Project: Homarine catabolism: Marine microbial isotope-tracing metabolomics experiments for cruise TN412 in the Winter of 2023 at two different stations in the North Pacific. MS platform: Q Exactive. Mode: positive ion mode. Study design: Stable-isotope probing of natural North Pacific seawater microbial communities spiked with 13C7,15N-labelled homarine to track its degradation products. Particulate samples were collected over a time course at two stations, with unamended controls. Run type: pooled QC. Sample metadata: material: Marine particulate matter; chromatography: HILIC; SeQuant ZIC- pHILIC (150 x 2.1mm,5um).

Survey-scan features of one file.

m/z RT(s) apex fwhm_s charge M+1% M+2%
158.027 2 9.4e6 7 1 6 4
141.000 2 2.8e6 7 1 7 4
121.065 2 3.8e5 6 - - -
105.045 2 3.3e5 8 - - -
91.055 3 1.8e6 6 - - -
95.050 3 1.4e6 7 - - -
77.039 3 1.1e6 6 - - -
99.056 5 5.3e5 3 - - -
85.040 5 3.7e5 3 - - -
231.116 6 4.2e6 4 1 12 -
60.045 6 1.7e6 4 - - -
74.061 6 1.3e6 4 - - -
84.056 6 6.8e5 4 - - -
61.040 6 6.0e5 4 - - -
98.072 6 5.7e5 3 - - -
111.092 7 1.9e7 3 - - -
88.076 7 8.8e6 5 1 4 -
114.092 7 4.0e6 20 - - -
130.086 7 3.2e6 4 - - -
112.076 7 2.9e6 3 - - -
236.072 7 1.3e6 7 - - -
85.077 7 1.2e6 5 - - -
99.092 7 7.5e5 8 - - -
73.077 7 6.4e5 6 - - -
100.113 7 5.7e5 7 - - -
86.061 7 4.3e5 8 - - -
72.081 8 4.1e7 17 - - -
116.107 8 1.8e7 16 - - -
74.097 8 1.7e7 19 - - -
132.102 8 1.1e7 20 - - -
98.097 8 3.3e6 7 - - -
131.118 8 1.8e6 6 1 10 -
791.793 8 4.0e5 14 - - -
410.162 8 3.6e5 6 - - -
318.900 9 6.1e6 50 - - -
296.918 9 4.5e6 55 - - -
632.848 9 3.9e6 25 1 11 -
716.830 9 3.3e6 25 1 16 4
548.866 9 3.2e6 29 1 10 7
464.883 9 3.1e6 41 - - -
800.812 9 2.6e6 21 - - -
486.839 9 2.5e6 30 - - -
380.900 9 2.5e6 51 - - -
654.830 9 2.3e6 27 - - -
610.866 9 1.8e6 27 1 13 -
676.812 9 1.6e6 20 - - -
694.848 9 1.4e6 32 - - -
822.794 9 1.4e6 20 1 25 -
685.830 9 1.3e6 9 - - -
727.821 9 1.2e6 10 1 20 -
758.822 9 1.2e6 10 - - -
769.812 9 1.1e6 12 1 18 -
324.077 9 9.4e5 27 - - -
358.919 9 9.1e5 55 - - -
853.795 9 9.1e5 12 - - -
663.848 9 6.9e5 6 - - -
862.813 9 6.9e5 22 - - -
782.776 9 5.6e5 28 - - -
665.821 9 5.4e5 14 - - -
749.803 9 4.8e5 9 - - -
864.785 9 4.8e5 10 - - -
707.812 9 4.3e5 20 - - -
831.813 9 3.7e5 5 - - -
687.802 9 3.3e5 5 - - -
634.821 9 3.2e5 10 - - -
128.954 10 1.2e8 69 1 1 1
234.918 10 3.1e7 60 1 3 -
274.910 10 2.4e7 49 1 3 -
168.946 10 1.4e7 69 - - -
402.883 10 4.1e6 43 - - -
424.864 10 3.3e6 34 - - -
570.847 10 3.1e6 27 1 12 4
526.884 10 3.0e6 43 1 9 -
552.811 10 2.8e6 27 - - -
592.829 10 2.0e6 24 - - -
508.847 10 2.0e6 27 - - -
252.928 10 1.6e6 54 - - -
643.839 10 1.5e6 5 - - -
530.829 10 1.4e6 28 1 13 -
842.804 10 1.4e6 9 1 15 -
884.795 10 1.3e6 21 - - -
811.804 10 1.2e6 9 - - -
778.831 10 1.1e6 27 - - -
658.775 10 1.0e6 20 - - -
592.803 10 9.2e5 27 - - -
698.795 10 9.1e5 25 - - -
705.839 10 8.5e5 6 - - -
581.838 10 7.5e5 9 1 13 -
314.903 10 7.3e5 38 - - -
801.312 10 7.1e5 6 - - -
760.794 10 6.5e5 20 1 22 -
764.739 10 4.7e5 14 - - -
833.785 10 4.5e5 12 - - -
420.867 10 3.9e5 31 - - -
826.739 10 3.8e5 10 - - -
644.340 10 3.8e5 6 - - -
381.878 10 3.7e5 29 - - -
550.838 10 3.2e5 9 - - -
843.303 10 3.2e5 9 2 63 -
62.982 11 1.4e7 65 - - -
358.893 11 9.3e5 34 - - -
720.776 11 6.4e5 23 - - -
466.841 11 3.5e5 9 - - -
208.939 12 1.4e6 55 - - -
636.793 13 1.1e6 27 - - -
340.882 15 1.2e7 43 1 4 -
380.875 15 7.2e6 40 - - -
446.847 15 5.0e6 35 1 6 -
844.776 15 4.5e5 10 - - -
442.901 15 4.2e5 41 - - -
718.803 15 3.8e5 11 - - -
212.936 15 1.6e6 60 - - -
614.811 15 1.2e6 27 1 10 -
804.758 15 4.8e5 14 - - -
94.046 15 4.2e5 15 - - -
236.922 15 4.1e5 55 - - -
96.081 17 1.9e6 29 - - -
64.017 18 2.3e6 45 - - -
73.085 22 8.9e5 17 - - -
274.936 24 8.1e5 64 - - -
276.915 26 4.2e5 38 - - -
114.092 29 1.3e6 37 - - -
367.094 31 3.6e5 85 - - -
92.037 42 1.0e6 35 - - -
112.076 45 3.7e5 36 - - -
115.123 46 1.6e6 20 - - -
309.041 54 5.7e5 93 - - -
118.087 55 9.1e5 78 - - -
118.065 58 9.7e5 63 - - -
341.104 61 1.0e6 86 - - -
92.037 65 1.1e6 22 - - -
113.108 67 2.1e6 4 - - -
296.046 67 7.8e6 87 - - -
83.061 68 7.3e5 55 - - -
269.035 71 9.4e5 80 - - -
113.108 72 1.8e6 4 - - -
64.017 75 9.6e5 36 1 4 -
83.061 75 6.0e5 38 - - -
568.297 75 5.9e5 13 1 28 -
243.183 77 1.4e6 16 2 28 -
92.037 80 9.9e5 23 - - -
297.050 81 3.6e5 86 - - -
432.238 83 1.1e6 21 1 27 9
98.072 87 4.5e5 4 - - -
85.077 87 4.0e5 4 - - -
314.269 87 3.8e5 13 1 22 -
320.171 88 7.6e5 19 1 18 -
115.123 88 5.0e5 4 1 8 -
316.212 88 3.9e5 21 - - -
387.180 89 3.3e5 22 1 24 -
339.253 91 4.0e5 15 1 28 -
118.065 96 1.1e6 74 - - -
114.092 96 5.5e5 26 - - -
274.274 97 1.2e6 28 1 18 -
271.115 97 4.7e5 9 1 13 -
266.160 97 9.8e5 9 1 12 -
249.133 97 8.5e5 9 1 14 -
163.133 97 8.5e5 10 1 10 -
118.087 97 8.2e5 18 - - -
294.191 97 5.5e5 9 1 16 -
99.045 97 4.7e5 14 - - -
311.222 102 6.4e5 14 1 26 -
198.185 103 5.8e5 16 1 14 -
343.137 105 9.8e5 8 1 16 -
338.181 106 2.5e6 9 1 15 3
92.037 106 9.2e5 17 - - -
366.213 106 5.6e5 8 1 15 -
290.269 109 6.0e5 22 - - -
284.171 110 4.6e5 8 1 13 -
267.144 110 3.9e5 8 1 14 -
112.087 111 2.1e6 4 - - -
98.072 111 1.8e6 4 - - -
97.077 111 1.4e6 4 - - -
122.072 111 1.1e6 4 - - -
83.061 111 8.9e5 16 1 6 -
110.072 111 8.8e5 4 - - -
140.082 111 4.6e5 5 - - -
125.082 111 4.3e5 4 - - -
344.228 112 3.9e5 12 1 18 -
218.212 112 3.6e5 16 1 15 -
300.202 116 3.6e5 10 1 15 -
226.180 118 4.7e5 10 1 17 -
244.191 119 3.9e5 8 1 16 -
239.149 120 6.6e5 8 1 14 -
100.076 122 8.1e5 6 1 6 -
88.076 123 5.5e5 36 - - -
157.084 124 7.1e5 6 1 7 -
302.196 125 3.2e6 10 1 16 2
114.092 126 3.3e6 7 1 6 -
195.123 128 1.9e7 7 1 9 1
217.105 128 4.6e6 6 1 9 -
212.149 128 2.9e6 7 1 8 -
240.181 128 2.9e6 6 1 12 -
133.086 128 5.6e5 7 - - -
177.112 128 3.8e5 7 - - -
89.060 129 3.3e5 7 - - -
83.061 131 7.9e5 25 - - -
202.180 135 1.4e7 9 1 12 1
72.081 135 8.4e5 16 - - -
227.175 135 7.1e5 8 1 12 -
